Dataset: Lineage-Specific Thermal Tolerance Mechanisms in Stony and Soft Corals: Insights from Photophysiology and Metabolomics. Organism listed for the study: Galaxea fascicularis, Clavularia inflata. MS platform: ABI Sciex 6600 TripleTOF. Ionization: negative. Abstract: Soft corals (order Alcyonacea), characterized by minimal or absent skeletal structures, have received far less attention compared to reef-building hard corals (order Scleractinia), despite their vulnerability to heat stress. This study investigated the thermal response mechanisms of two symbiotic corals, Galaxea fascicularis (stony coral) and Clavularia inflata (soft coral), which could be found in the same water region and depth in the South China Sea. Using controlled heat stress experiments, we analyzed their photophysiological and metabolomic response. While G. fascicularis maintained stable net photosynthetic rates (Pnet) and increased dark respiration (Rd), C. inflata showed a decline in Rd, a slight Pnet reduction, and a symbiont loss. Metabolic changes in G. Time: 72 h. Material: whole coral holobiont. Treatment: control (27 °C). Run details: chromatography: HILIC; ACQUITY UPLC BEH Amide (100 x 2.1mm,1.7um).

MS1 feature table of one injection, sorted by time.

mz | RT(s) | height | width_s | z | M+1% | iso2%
441.018 | 315 | 6.8e5 | 7 | - | - | -
154.966 | 315 | 1.6e6 | 4 | - | - | -
144.030 | 316 | 2.9e6 | 3 | - | - | -
283.029 | 317 | 1.5e6 | 24 | - | - | -
325.089 | 317 | 7.2e5 | 3 | - | - | -
222.044 | 317 | 2.0e6 | 3 | - | - | -
183.078 | 317 | 1.2e6 | 4 | - | - | -
102.020 | 317 | 1.1e6 | 3 | - | - | -
225.088 | 317 | 8.9e5 | 3 | - | - | -
204.051 | 317 | 8.3e5 | 5 | - | - | -
256.094 | 318 | 9.8e6 | 3 | 1 | 11 | -
407.000 | 318 | 3.0e6 | 4 | - | - | -
228.088 | 318 | 1.1e6 | 3 | - | - | -
229.108 | 319 | 2.9e6 | 3 | - | - | -
265.094 | 319 | 2.8e6 | 3 | - | - | -
122.036 | 319 | 1.9e6 | 6 | - | - | -
217.083 | 319 | 9.9e5 | 4 | - | - | -
268.094 | 319 | 8.6e5 | 3 | - | - | -
295.119 | 319 | 9.5e6 | 5 | 1 | 19 | -
197.808 | 319 | 8.2e6 | 3 | - | - | -
195.811 | 319 | 7.0e6 | 3 | - | - | -
289.070 | 319 | 7.0e6 | 4 | - | - | -
243.992 | 319 | 4.8e6 | 9 | 1 | 11 | -
486.250 | 319 | 4.4e6 | 3 | - | - | -
199.805 | 319 | 3.7e6 | 5 | - | - | -
122.976 | 319 | 2.9e6 | 3 | - | - | -
291.066 | 319 | 2.7e6 | 3 | - | - | -
224.033 | 319 | 2.6e6 | 3 | - | - | -
134.895 | 319 | 1.6e6 | 3 | - | - | -
120.009 | 319 | 1.5e6 | 3 | - | - | -
99.009 | 319 | 1.2e6 | 10 | - | - | -
240.028 | 319 | 1.0e6 | 4 | - | - | -
409.077 | 319 | 9.1e5 | 8 | 1 | 39 | -
224.057 | 319 | 7.9e5 | 3 | - | - | -
223.036 | 319 | 7.7e5 | 3 | - | - | -
192.031 | 319 | 7.2e5 | 3 | - | - | -
226.057 | 320 | 7.1e6 | 13 | 1 | 14 | 13
311.110 | 320 | 5.7e6 | 5 | 1 | 25 | 28
251.129 | 320 | 5.5e6 | 5 | 1 | 14 | -
242.035 | 320 | 3.6e6 | 9 | 1 | 8 | -
101.024 | 320 | 2.4e6 | 9 | - | - | -
145.014 | 320 | 2.3e6 | 9 | - | - | -
231.099 | 320 | 1.7e6 | 3 | - | - | -
302.056 | 320 | 1.5e6 | 9 | - | - | -
515.180 | 320 | 1.3e6 | 3 | - | - | -
398.167 | 321 | 5.2e6 | 4 | 1 | 17 | -
242.044 | 321 | 2.5e6 | 3 | - | - | -
311.122 | 321 | 1.2e6 | 5 | - | - | -
393.100 | 321 | 9.9e5 | 7 | - | - | -
327.087 | 321 | 9.1e5 | 5 | - | - | -
316.088 | 321 | 8.4e5 | 3 | - | - | -
500.134 | 321 | 7.4e5 | 6 | 1 | 43 | 54
166.048 | 321 | 6.9e5 | 7 | - | - | -
240.015 | 321 | 9.6e5 | 8 | - | - | -
387.109 | 321 | 8.6e5 | 6 | - | - | -
415.095 | 321 | 7.8e5 | 7 | 1 | 24 | -
243.008 | 322 | 1.2e6 | 4 | - | - | -
308.060 | 322 | 8.6e5 | 12 | 1 | 24 | -
475.103 | 322 | 7.5e5 | 9 | - | - | -
246.062 | 323 | 1.3e7 | 3 | 1 | 11 | 2
99.020 | 323 | 1.0e7 | 5 | - | - | -
202.072 | 323 | 9.2e5 | 3 | - | - | -
491.079 | 323 | 6.7e5 | 10 | - | - | -
82.030 | 323 | 3.2e6 | 11 | - | - | -
257.060 | 323 | 1.4e6 | 3 | - | - | -
452.179 | 323 | 9.9e5 | 4 | - | - | -
390.063 | 323 | 7.6e5 | 16 | - | - | -
384.046 | 324 | 1.2e6 | 18 | - | - | -
359.968 | 325 | 1.3e6 | 3 | - | - | -
164.021 | 325 | 8.8e5 | 3 | - | - | -
185.082 | 325 | 7.9e5 | 4 | - | - | -
242.078 | 325 | 7.2e5 | 3 | - | - | -
99.020 | 326 | 9.5e6 | 4 | - | - | -
116.929 | 326 | 6.0e6 | 9 | - | - | -
368.069 | 327 | 1.1e6 | 18 | - | - | -
197.808 | 328 | 3.9e6 | 3 | - | - | -
187.098 | 328 | 3.8e6 | 3 | 1 | 11 | -
195.811 | 328 | 2.8e6 | 3 | - | - | -
199.805 | 328 | 1.7e6 | 3 | - | - | -
110.025 | 328 | 1.4e6 | 5 | - | - | -
486.250 | 328 | 1.0e6 | 3 | - | - | -
232.046 | 329 | 9.9e5 | 3 | - | - | -
149.046 | 329 | 5.6e6 | 3 | - | - | -
87.020 | 330 | 5.8e6 | 48 | 1 | 3 | -
137.987 | 330 | 1.3e6 | 3 | - | - | -
259.013 | 331 | 1.2e6 | 4 | - | - | -
245.043 | 333 | 1.2e7 | 3 | 1 | 6 | 2
116.929 | 333 | 7.4e6 | 5 | - | - | -
82.041 | 333 | 4.5e6 | 7 | - | - | -
194.906 | 333 | 6.5e6 | 5 | - | - | -
341.109 | 333 | 3.9e6 | 3 | 1 | 15 | -
160.062 | 333 | 3.5e6 | 6 | 1 | 8 | -
172.958 | 333 | 1.6e6 | 6 | - | - | -
359.015 | 333 | 1.6e6 | 13 | 1 | 27 | -
195.906 | 333 | 9.8e5 | 5 | - | - | -
343.037 | 333 | 9.2e5 | 13 | 1 | 26 | 27
154.947 | 333 | 8.3e5 | 7 | - | - | -
374.992 | 333 | 7.3e5 | 13 | - | - | -
112.040 | 334 | 3.9e6 | 4 | - | - | -
99.020 | 334 | 1.0e7 | 9 | - | - | -
122.036 | 334 | 1.8e6 | 18 | - | - | -
181.048 | 334 | 1.5e6 | 3 | - | - | -
213.017 | 334 | 9.9e5 | 8 | - | - | -
301.141 | 335 | 6.4e6 | 3 | 1 | 16 | -
93.009 | 335 | 4.8e6 | 7 | - | - | -
283.130 | 335 | 8.4e5 | 3 | - | - | -
207.114 | 335 | 7.6e5 | 3 | - | - | -
320.092 | 335 | 7.0e5 | 3 | - | - | -
140.072 | 336 | 9.5e6 | 3 | 1 | 8 | -
184.062 | 336 | 2.9e6 | 3 | - | - | -
143.083 | 336 | 6.9e5 | 3 | - | - | -
99.009 | 337 | 1.1e6 | 20 | - | - | -
116.025 | 338 | 3.5e6 | 32 | - | - | -
90.010 | 338 | 2.8e6 | 59 | - | - | -
486.250 | 338 | 2.4e6 | 3 | 1 | 37 | -
685.160 | 338 | 1.3e6 | 4 | 1 | 29 | -
224.057 | 338 | 8.9e5 | 3 | - | - | -
120.009 | 338 | 8.5e5 | 5 | - | - | -
528.260 | 338 | 7.4e5 | 4 | - | - | -
91.030 | 339 | 8.0e6 | 40 | - | - | -
82.041 | 339 | 4.7e6 | 17 | - | - | -
180.064 | 339 | 3.2e6 | 4 | - | - | -
99.020 | 340 | 9.1e6 | 6 | - | - | -
165.019 | 340 | 5.6e6 | 4 | 1 | 10 | -
121.030 | 340 | 1.8e6 | 5 | - | - | -
294.903 | 340 | 3.1e6 | 7 | - | - | -
392.880 | 340 | 2.7e6 | 8 | 1 | 11 | 31
252.893 | 340 | 2.7e6 | 6 | - | - | -
232.046 | 340 | 1.8e6 | 3 | - | - | -
686.812 | 340 | 1.0e6 | 7 | - | - | -
726.746 | 340 | 8.0e5 | 7 | - | - | -
236.861 | 341 | 6.8e6 | 7 | - | - | -
334.838 | 341 | 2.9e6 | 7 | - | - | -
350.869 | 341 | 2.7e6 | 7 | - | - | -
238.859 | 341 | 1.6e6 | 6 | - | - | -
448.847 | 341 | 1.4e6 | 7 | - | - | -
114.980 | 341 | 1.3e6 | 8 | - | - | -
546.824 | 341 | 1.2e6 | 8 | - | - | -
432.815 | 341 | 1.1e6 | 7 | - | - | -
628.770 | 341 | 9.2e5 | 7 | - | - | -
336.836 | 341 | 8.3e5 | 7 | - | - | -
352.867 | 341 | 8.1e5 | 7 | - | - | -
158.970 | 341 | 7.4e5 | 6 | - | - | -
296.901 | 341 | 6.9e5 | 7 | - | - | -
159.030 | 342 | 4.0e6 | 13 | 1 | 8 | -
160.062 | 342 | 3.2e6 | 4 | - | - | -
588.834 | 342 | 1.6e6 | 8 | - | - | -
490.857 | 342 | 1.5e6 | 8 | 1 | 15 | 40
644.801 | 342 | 9.8e5 | 7 | - | - | -
530.793 | 342 | 7.1e5 | 7 | - | - | -
590.833 | 342 | 6.8e5 | 8 | - | - | -
88.040 | 343 | 1.2e6 | 10 | - | - | -
82.030 | 344 | 3.0e6 | 20 | - | - | -
138.971 | 344 | 2.7e6 | 3 | - | - | -
198.992 | 344 | 2.7e6 | 3 | - | - | -
99.009 | 344 | 1.2e6 | 4 | - | - | -
180.030 | 345 | 7.7e6 | 9 | 1 | 8 | -
226.072 | 345 | 5.7e6 | 9 | 1 | 12 | -
486.250 | 345 | 1.8e6 | 3 | 1 | 29 | -
166.015 | 345 | 8.5e5 | 9 | - | - | -
120.009 | 345 | 7.5e5 | 3 | - | - | -
528.261 | 345 | 7.4e5 | 5 | - | - | -
94.981 | 346 | 1.1e6 | 13 | - | - | -
122.036 | 347 | 1.9e6 | 49 | - | - | -
163.025 | 347 | 1.5e6 | 13 | - | - | -
184.109 | 347 | 1.4e6 | 5 | - | - | -
202.120 | 347 | 1.4e6 | 8 | - | - | -
167.046 | 348 | 8.4e6 | 3 | 1 | 8 | -
193.035 | 348 | 3.6e6 | 8 | 1 | 8 | -
157.098 | 348 | 3.0e6 | 6 | 1 | 9 | -
113.108 | 348 | 9.9e5 | 5 | - | - | -
197.057 | 348 | 1.0e7 | 3 | 1 | 9 | -
170.046 | 348 | 3.5e6 | 3 | - | - | -
319.115 | 348 | 2.2e6 | 3 | - | - | -
157.062 | 349 | 2.4e6 | 4 | - | - | -
146.082 | 349 | 1.8e6 | 4 | - | - | -
220.119 | 349 | 1.3e6 | 4 | - | - | -
158.046 | 350 | 9.0e6 | 7 | 1 | 8 | -
101.024 | 350 | 2.5e6 | 6 | - | - | -
165.041 | 350 | 9.6e5 | 19 | - | - | -
99.020 | 350 | 1.0e7 | 8 | - | - | -
212.068 | 351 | 1.1e6 | 7 | - | - | -
149.072 | 352 | 1.1e7 | 3 | 1 | 9 | -
103.004 | 352 | 9.3e5 | 22 | - | - | -
341.076 | 352 | 8.3e5 | 4 | - | - | -
145.014 | 352 | 5.2e6 | 5 | 1 | 6 | -
101.024 | 352 | 5.0e6 | 5 | 1 | 5 | -
509.188 | 352 | 3.4e6 | 3 | 1 | 25 | -
525.161 | 352 | 3.1e6 | 3 | 1 | 23 | -
325.089 | 352 | 2.8e6 | 5 | 1 | 28 | 16
225.088 | 352 | 2.6e6 | 5 | - | - | -
167.083 | 352 | 1.6e6 | 5 | - | - | -
341.065 | 352 | 9.8e5 | 5 | - | - | -
423.066 | 352 | 8.4e5 | 5 | - | - | -
407.092 | 352 | 7.5e5 | 5 | 1 | 25 | -
99.020 | 353 | 1.0e7 | 4 | - | - | -
82.041 | 353 | 4.9e6 | 27 | - | - | -
112.015 | 353 | 3.7e6 | 60 | - | - | -
325.102 | 353 | 2.7e6 | 5 | 1 | 13 | -
384.153 | 353 | 1.4e6 | 3 | - | - | -
